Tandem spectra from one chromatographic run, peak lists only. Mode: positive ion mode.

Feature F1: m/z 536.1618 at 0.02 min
       mz    height
  147.065        41
  149.044       523
  167.055       152
  221.084       104
  223.063       102
  239.094        69
  281.051       599
  299.061       999
  326.965        46
  341.017        85
  344.975       206
  359.028       148
  415.035       466

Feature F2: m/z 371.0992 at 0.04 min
       mz    height
  149.044       192
  151.041        72
  167.055        60
  266.998       112
  268.977        41
  283.047        43
  285.009       999
  299.061        65
  301.057        69
  355.068       604

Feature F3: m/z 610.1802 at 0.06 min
       mz    height
  149.044       165
  167.055        46
  221.084       265
  239.094       161
  266.998        40
  281.051       124
  285.009       286
  299.061       216
  344.976        51
  355.069       999
  400.984       110
  415.036       101
  418.994        68

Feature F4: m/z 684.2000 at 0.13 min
       mz    height
  149.044       260
  167.055        67
  221.084       347
  225.042       277
  239.094       210
  281.050       107
  285.009       147
  299.061       179
  341.017       525
  355.069       823
  359.028       999
  400.984        97
  429.088       843
  475.000        63

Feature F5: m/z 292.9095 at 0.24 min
       mz    height
  127.171        68
  175.137        68
  215.220        82
  217.117       101
  221.257        52
  235.091       109
  247.270        49
  251.257        78
  257.295        87
  258.198        41
  275.222       999
  276.200       107

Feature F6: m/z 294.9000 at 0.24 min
       mz    height
  123.080        42
  149.132       102
  207.032        94
  209.012        42
  225.042       999
  227.021        40
  235.891        46
  277.215        40
  294.901        44

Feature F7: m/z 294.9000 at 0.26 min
       mz    height
  111.116        89
  163.131        96
  185.096        98
  207.087       999
  209.182        50
  225.076       140
  235.209        72
  237.984        68
  249.118        81
  252.211        52
  253.960        71
  259.188        87
  267.326        95
  277.212       685

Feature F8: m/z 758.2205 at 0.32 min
       mz    height
  149.044       585
  167.055       210
  221.083       379
  225.042       310
  239.094       244
  281.050       582
  285.008       111
  299.061       999
  341.017       369
  344.975       215
  355.069       462
  359.027       732
  415.035       508
  429.087       179

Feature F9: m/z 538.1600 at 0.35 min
       mz    height
  149.044       738
  151.041       200
  167.055       229
  221.084       125
  281.050       463
  282.051       221
  283.048       551
  299.061       849
  300.061       402
  301.058       999
  346.973       280
  361.025       211
  416.036       117
  417.033       777

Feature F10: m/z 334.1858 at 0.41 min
       mz    height
   97.052       170
  101.046       151
  109.025       168
  111.068       202
  169.065       125
  171.102       420
  187.151       134
  204.134       168
  218.095       179
  227.116       123
  289.180       146
  292.742       154
  316.131       306
  317.203       999

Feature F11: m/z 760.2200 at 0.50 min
       mz    height
  149.044       776
  221.083       414
  225.042       328
  281.050       667
  299.061       999
  300.060       330
  301.057       582
  355.069       411
  357.066       380
  359.026       453
  361.024       411
  415.035       325
  417.034       488
  431.085       383

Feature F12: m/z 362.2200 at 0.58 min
       mz    height
   97.113        74
  101.136        90
  113.030        67
  115.107        68
  127.018        69
  157.105       127
  285.190        89
  299.121       188
  317.228        80
  320.092        81
  326.312        67
  327.334       246
  344.207       368
  345.218       999

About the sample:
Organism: Homo sapiens
MS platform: LTQ Orbitrap Velos
Preparation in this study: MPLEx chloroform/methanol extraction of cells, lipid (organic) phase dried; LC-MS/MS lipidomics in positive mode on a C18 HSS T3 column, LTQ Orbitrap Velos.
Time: 48 h
Method: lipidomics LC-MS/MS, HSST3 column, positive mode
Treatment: icMERS-CoV infection
Material: primary lung fibroblasts
Dataset: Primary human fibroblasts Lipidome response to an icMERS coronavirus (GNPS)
